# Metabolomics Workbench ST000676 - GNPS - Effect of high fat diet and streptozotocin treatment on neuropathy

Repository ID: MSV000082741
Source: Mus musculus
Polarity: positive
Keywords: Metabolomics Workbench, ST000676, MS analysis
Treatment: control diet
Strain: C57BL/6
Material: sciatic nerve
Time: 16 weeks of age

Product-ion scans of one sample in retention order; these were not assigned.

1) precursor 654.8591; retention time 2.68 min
|| m/z || Height ||
|| 638.3091 || 65 ||
|| 637.3043 || 100 ||
|| 582.2453 || 19 ||
|| 581.2414 || 59 ||
|| 526.1815 || 4 ||
|| 525.1799 || 18 ||
|| 469.1158 || 3 ||
|| 393.0856 || 6 ||
|| 337.0235 || 6 ||

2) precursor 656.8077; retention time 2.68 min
|| m/z || Height ||
|| 656.8068 || 27 ||
|| 654.3348 || 9 ||
|| 648.2921 || 3 ||
|| 640.3130 || 10 ||
|| 639.3109 || 100 ||
|| 638.3060 || 5 ||
|| 637.3036 || 66 ||
|| 584.2477 || 2 ||
|| 583.2493 || 35 ||
|| 582.2452 || 8 ||
|| 581.2429 || 21 ||
|| 527.1835 || 7 ||
|| 526.1845 || 4 ||
|| 525.1758 || 5 ||

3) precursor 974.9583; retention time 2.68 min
|| m/z || Height ||
|| 974.9572 || 100 ||
|| 966.4367 || 4 ||
|| 660.2878 || 7 ||
|| 659.2873 || 68 ||
|| 656.3380 || 2 ||
|| 655.3301 || 2 ||
|| 654.3302 || 22 ||
|| 640.3074 || 2 ||
|| 639.3109 || 5 ||
|| 638.3061 || 13 ||
|| 637.3039 || 97 ||
|| 581.2379 || 10 ||

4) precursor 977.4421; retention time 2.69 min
|| m/z || Height ||
|| 977.4323 || 100 ||
|| 661.2899 || 2 ||
|| 660.2950 || 8 ||
|| 659.2883 || 76 ||
|| 638.3002 || 2 ||

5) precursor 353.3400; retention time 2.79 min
|| m/z || Height ||
|| 336.3294 || 25 ||
|| 335.3050 || 3 ||
|| 335.2841 || 3 ||
|| 321.2856 || 3 ||
|| 308.2940 || 100 ||
|| 307.3247 || 2 ||
|| 292.9672 || 3 ||
|| 252.1322 || 2 ||
|| 177.1591 || 2 ||
|| 151.1452 || 3 ||
|| 127.0914 || 3 ||
|| 109.1017 || 2 ||
|| 75.0984 || 3 ||
|| 74.0980 || 12 ||
|| 69.0725 || 2 ||
|| 59.0608 || 3 ||

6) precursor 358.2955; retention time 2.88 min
|| m/z || Height ||
|| 358.2940 || 100 ||
|| 341.2984 || 2 ||
|| 341.2773 || 1 ||
|| 341.1883 || 1 ||
|| 341.0928 || 14 ||
|| 340.2958 || 1 ||
|| 323.2997 || 1 ||
|| 316.2781 || 1 ||
|| 313.1417 || 2 ||
|| 309.2769 || 1 ||
|| 298.2725 || 14 ||
|| 272.2598 || 1 ||
|| 256.9657 || 6 ||
|| 229.0390 || 1 ||
|| 212.2357 || 2 ||
|| 177.1283 || 1 ||
|| 152.0683 || 1 ||
|| 149.0218 || 1 ||
|| 88.1114 || 1 ||
|| 87.0446 || 9 ||

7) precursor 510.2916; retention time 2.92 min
|| m/z || Height ||
|| 510.2942 || 100 ||
|| 508.6965 || 1 ||
|| 508.6787 || 2 ||
|| 493.4095 || 1 ||
|| 492.3406 || 3 ||
|| 467.2556 || 2 ||
|| 449.2378 || 28 ||
|| 283.1748 || 1 ||
|| 184.0726 || 7 ||
|| 167.9795 || 4 ||
|| 124.9976 || 1 ||
|| 104.1068 || 6 ||

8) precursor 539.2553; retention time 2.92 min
|| m/z || Height ||
|| 539.2552 || 100 ||
|| 522.4102 || 1 ||
|| 521.3840 || 5 ||
|| 521.3282 || 1 ||
|| 483.1968 || 12 ||
|| 360.3250 || 2 ||
|| 355.3174 || 1 ||
|| 342.3066 || 1 ||
|| 333.0799 || 1 ||
|| 287.1451 || 1 ||
|| 284.2685 || 1 ||
|| 283.2679 || 1 ||
|| 261.1107 || 1 ||
|| 253.1210 || 3 ||
|| 231.0769 || 5 ||
|| 185.0738 || 3 ||
|| 184.0733 || 7 ||
|| 175.0159 || 6 ||
|| 159.0788 || 20 ||
|| 144.0536 || 1 ||
|| 141.0677 || 1 ||
|| 133.0606 || 1 ||
|| 131.0875 || 2 ||
|| 117.0721 || 1 ||
|| 115.0516 || 1 ||
|| 107.0480 || 4 ||
|| 104.1063 || 3 ||
|| 86.0946 || 1 ||

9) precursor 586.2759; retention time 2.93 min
|| m/z || Height ||
|| 586.2828 || 100 ||
|| 569.3505 || 4 ||
|| 541.3600 || 3 ||
|| 541.2672 || 2 ||
|| 526.2587 || 56 ||
|| 525.2245 || 81 ||
|| 488.3161 || 5 ||
|| 257.9806 || 2 ||
|| 243.9655 || 10 ||
|| 214.9403 || 2 ||
|| 119.0853 || 2 ||

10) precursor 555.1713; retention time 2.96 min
|| m/z || Height ||
|| 553.5169 || 3 ||
|| 538.4380 || 7 ||
|| 538.1566 || 13 ||
|| 520.1229 || 3 ||
|| 504.1055 || 6 ||
|| 476.1994 || 4 ||
|| 468.3504 || 8 ||
|| 446.1153 || 8 ||
|| 446.0930 || 3 ||
|| 430.0923 || 4 ||
|| 421.1836 || 5 ||
|| 420.1812 || 3 ||
|| 372.1031 || 100 ||
|| 371.1093 || 17 ||
|| 371.0898 || 15 ||
|| 356.0753 || 64 ||
|| 355.0721 || 23 ||
|| 298.0808 || 5 ||
|| 282.0510 || 14 ||
|| 281.0583 || 12 ||
|| 277.1049 || 2 ||
|| 267.9997 || 5 ||
|| 266.9942 || 12 ||
|| 224.0741 || 5 ||
|| 224.0630 || 11 ||
|| 223.0587 || 8 ||
|| 208.0414 || 4 ||
|| 207.0295 || 12 ||

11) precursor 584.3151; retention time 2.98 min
|| m/z || Height ||
|| 584.3113 || 100 ||
|| 567.4663 || 1 ||
|| 567.4296 || 4 ||
|| 567.3613 || 5 ||
|| 539.2545 || 61 ||
|| 526.2795 || 4 ||
|| 526.2495 || 2 ||
|| 524.2707 || 1 ||
|| 483.1902 || 9 ||
|| 449.2315 || 1 ||
|| 369.3607 || 1 ||
|| 301.1463 || 2 ||
|| 253.1225 || 3 ||
|| 231.0749 || 4 ||
|| 220.1773 || 2 ||
|| 219.1702 || 2 ||
|| 175.0153 || 6 ||
|| 159.0792 || 14 ||
|| 131.0863 || 2 ||

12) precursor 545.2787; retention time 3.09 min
|| m/z || Height ||
|| 545.2781 || 50 ||
|| 435.1686 || 100 ||
|| 379.1076 || 7 ||
|| 229.0018 || 24 ||
|| 183.0409 || 11 ||
|| 165.0304 || 2 ||
